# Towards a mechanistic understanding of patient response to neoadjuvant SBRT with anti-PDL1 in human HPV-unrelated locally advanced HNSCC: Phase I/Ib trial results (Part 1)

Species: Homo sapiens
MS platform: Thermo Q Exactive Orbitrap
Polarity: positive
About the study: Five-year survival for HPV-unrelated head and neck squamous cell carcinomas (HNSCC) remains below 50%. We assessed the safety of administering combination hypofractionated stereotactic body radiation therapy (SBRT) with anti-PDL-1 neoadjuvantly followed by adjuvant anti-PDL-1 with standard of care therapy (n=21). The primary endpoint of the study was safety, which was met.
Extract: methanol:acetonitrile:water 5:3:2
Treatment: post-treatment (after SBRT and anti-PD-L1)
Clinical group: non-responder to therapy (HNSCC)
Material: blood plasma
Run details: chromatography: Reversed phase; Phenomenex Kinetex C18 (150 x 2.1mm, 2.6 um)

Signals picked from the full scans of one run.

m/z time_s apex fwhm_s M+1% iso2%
365.105 39 1.2e6 2 - -
318.969 39 1.1e6 1 - -
82.946 39 1.1e6 4 - -
122.027 39 9.2e5 2 - -
320.966 39 8.7e5 1 - -
84.045 39 8.5e5 12 - -
200.044 39 7.9e5 2 - -
421.092 39 7.6e5 3 - -
441.074 39 7.3e5 1 - -
263.007 39 7.2e5 1 - -
499.033 39 6.9e5 1 - -
298.988 39 6.9e5 3 - -
185.032 39 6.3e5 2 - -
154.059 39 5.4e5 1 - -
198.862 39 5.3e5 1 - -
179.048 39 5.3e5 1 - -
196.865 39 4.8e5 1 - -
98.919 39 4.4e5 4 - -
378.925 39 4.3e5 1 - -
276.119 39 4.3e5 2 - -
501.029 39 4.2e5 2 - -
376.928 39 4.0e5 1 - -
133.061 39 3.9e5 4 - -
118.086 39 2.0e8 2 5 -
116.071 39 9.3e7 2 6 -
70.066 39 5.4e6 2 - -
146.117 39 2.8e6 1 - -
83.022 39 2.7e6 1 - -
283.162 39 2.0e6 1 - -
138.055 39 2.0e6 2 - -
74.097 39 1.5e6 4 - -
138.052 39 1.2e6 1 - -
119.084 39 6.9e5 2 - -
141.066 39 6.5e5 2 - -
121.072 39 5.6e5 1 - -
117.068 39 4.0e5 1 - -
166.084 39 9.0e6 1 - -
102.128 39 2.4e6 1 - -
119.016 39 1.2e6 1 - -
187.058 39 1.1e6 1 - -
139.050 39 1.0e6 2 - -
102.067 39 9.1e5 3 - -
163.053 39 7.5e5 1 - -
175.108 39 5.8e5 1 - -
235.021 39 5.2e5 3 - -
189.123 39 5.1e5 2 - -
286.932 39 5.1e5 1 - -
247.042 39 3.9e5 1 - -
173.092 39 3.9e5 2 - -
282.119 39 3.8e5 1 - -
394.072 39 3.6e5 2 - -
144.102 40 1.6e8 1 7 -
204.123 40 1.1e8 1 10 1
132.102 40 8.5e7 2 7 -
86.097 40 3.1e7 2 5 -
72.082 40 2.6e7 1 5 -
182.081 40 2.0e7 1 10 -
169.036 40 2.0e7 1 - -
219.047 40 1.4e7 3 6 2
130.086 40 1.2e7 2 6 -
160.133 40 9.7e6 1 9 -
150.058 40 6.6e6 1 7 4
229.155 40 6.5e6 1 11 -
137.046 40 6.0e6 1 - -
165.055 40 5.3e6 1 - -
136.076 40 4.9e6 1 7 -
217.082 40 4.3e6 3 8 -
366.111 40 3.9e6 1 - -
212.999 40 3.3e6 1 15 -
159.028 40 2.8e6 1 - -
133.032 40 2.6e6 1 - -
239.064 40 2.5e6 2 9 -
156.077 40 2.3e6 2 - -
349.085 40 1.8e6 1 16 -
145.050 40 1.7e6 2 - -
123.044 40 1.7e6 1 - -
218.139 40 1.7e6 1 - -
270.958 40 1.5e6 1 - -
192.159 40 1.5e6 1 - -
388.093 40 1.4e6 1 - -
148.097 40 1.3e6 2 - -
186.112 40 1.3e6 1 - -
267.058 40 1.2e6 1 - -
172.977 40 1.2e6 1 - -
409.057 40 1.0e6 1 - -
248.976 40 1.0e6 1 - -
241.154 40 9.8e5 1 - -
226.045 40 9.5e5 1 - -
314.123 40 9.4e5 1 - -
158.117 40 9.1e5 1 - -
176.066 40 8.7e5 2 - -
248.149 40 8.6e5 1 11 -
84.081 40 8.1e5 2 - -
261.181 40 7.8e5 1 - -
290.159 40 7.5e5 1 - -
143.118 40 6.5e5 1 - -
85.029 40 5.7e5 2 - -
123.055 40 5.4e5 69 - -
145.099 40 5.4e5 1 - -
188.128 40 5.0e5 1 - -
192.069 40 4.9e5 1 - -
137.988 40 4.8e5 1 - -
234.981 40 4.7e5 1 - -
261.046 40 4.7e5 3 - -
233.113 40 4.6e5 1 - -
272.955 40 4.5e5 1 - -
231.084 40 4.1e5 1 - -
250.973 40 4.1e5 1 - -
154.084 40 4.0e5 1 - -
828.088 40 4.0e5 2 - -
126.055 40 4.0e5 74 - -
146.081 40 3.9e5 5 - -
215.016 40 3.8e5 1 - -
128.071 40 3.6e5 61 - -
241.029 40 4.4e6 3 6 -
120.081 40 3.8e6 2 10 -
265.203 40 3.2e6 2 35 -
172.133 40 2.5e6 2 9 -
257.003 40 1.0e6 3 - -
153.066 40 9.1e5 2 - -
173.078 40 8.5e5 2 - -
529.400 40 7.6e5 2 - -
217.104 40 7.5e5 2 - -
151.039 40 7.0e5 3 - -
188.071 40 5.5e5 2 - -
189.087 40 5.3e5 3 - -
149.019 40 4.8e5 1 - -
125.986 40 4.7e5 3 - -
265.023 40 4.0e5 4 - -
209.092 40 3.9e5 2 - -
166.086 40 5.9e6 2 9 -
126.022 40 9.9e5 4 - -
167.013 40 8.9e5 2 - -
134.045 40 6.9e5 4 - -
205.097 40 5.8e5 2 - -
88.040 40 4.3e5 4 - -
232.154 40 3.7e5 2 - -
164.930 40 1.2e6 2 - -
180.904 40 4.8e5 2 - -
310.976 40 3.7e5 2 - -
323.011 41 1.3e6 2 9 -
158.922 41 6.5e5 3 - -
198.097 41 5.6e5 5 - -
142.948 41 2.8e6 3 - -
262.907 42 3.9e5 2 - -
83.061 42 1.5e7 7 6 -
98.985 42 1.3e7 4 - -
140.011 42 2.9e6 4 2 -
79.022 42 1.8e6 10 3 6
88.076 42 5.6e5 9 - -
179.055 42 4.7e5 4 - -
131.010 42 4.5e5 4 - -
205.118 43 6.2e5 6 - -
249.108 44 1.2e6 4 10 -
235.092 44 8.4e5 3 9 -
148.043 44 6.9e5 7 - -
146.027 44 7.2e5 5 6 5
127.039 44 5.7e5 14 7 10
215.016 51 1.3e6 4 7 -
182.081 51 1.2e6 7 9 -
210.061 51 5.8e5 4 7 -
132.102 51 7.5e6 10 7 1
86.097 51 2.8e6 10 6 -
127.039 56 5.1e5 54 - -
153.066 62 5.0e5 14 7 -
216.069 66 6.1e5 5 11 5
167.013 66 6.9e5 39 - -
120.081 67 1.6e6 20 10 -
199.988 67 3.8e5 39 - -
143.040 67 3.8e5 42 - -
166.086 69 3.3e6 20 10 -
102.034 69 1.8e6 28 - -
158.961 75 7.1e5 39 - -
125.986 75 5.0e5 47 - -
158.003 75 4.4e5 47 - -
100.076 75 3.8e6 24 6 -
104.107 75 2.0e6 6 - -
90.526 75 1.0e6 52 - -
99.532 77 5.1e5 52 - -
199.069 94 9.9e5 13 - -
288.004 94 4.1e5 16 9 -
554.175 94 3.7e5 57 47 34
104.107 98 2.4e6 4 6 -
187.071 100 5.9e6 11 7 -
223.063 100 8.7e5 69 - -
346.009 100 3.2e6 14 11 -
371.020 100 8.3e5 10 - -
159.076 101 2.0e6 11 - -
371.101 101 7.2e5 81 27 17
315.079 102 4.8e6 10 12 -
195.123 102 5.3e5 6 9 -
126.092 103 3.8e5 2 - -
185.128 103 3.3e6 2 10 -
129.066 103 7.0e5 11 - -
131.082 103 4.5e5 16 - -
172.133 103 1.2e8 1 10 -
293.097 103 5.7e7 13 - -
205.097 103 3.0e7 1 12 -
188.070 103 2.6e7 1 12 -
177.087 103 2.4e7 17 7 -
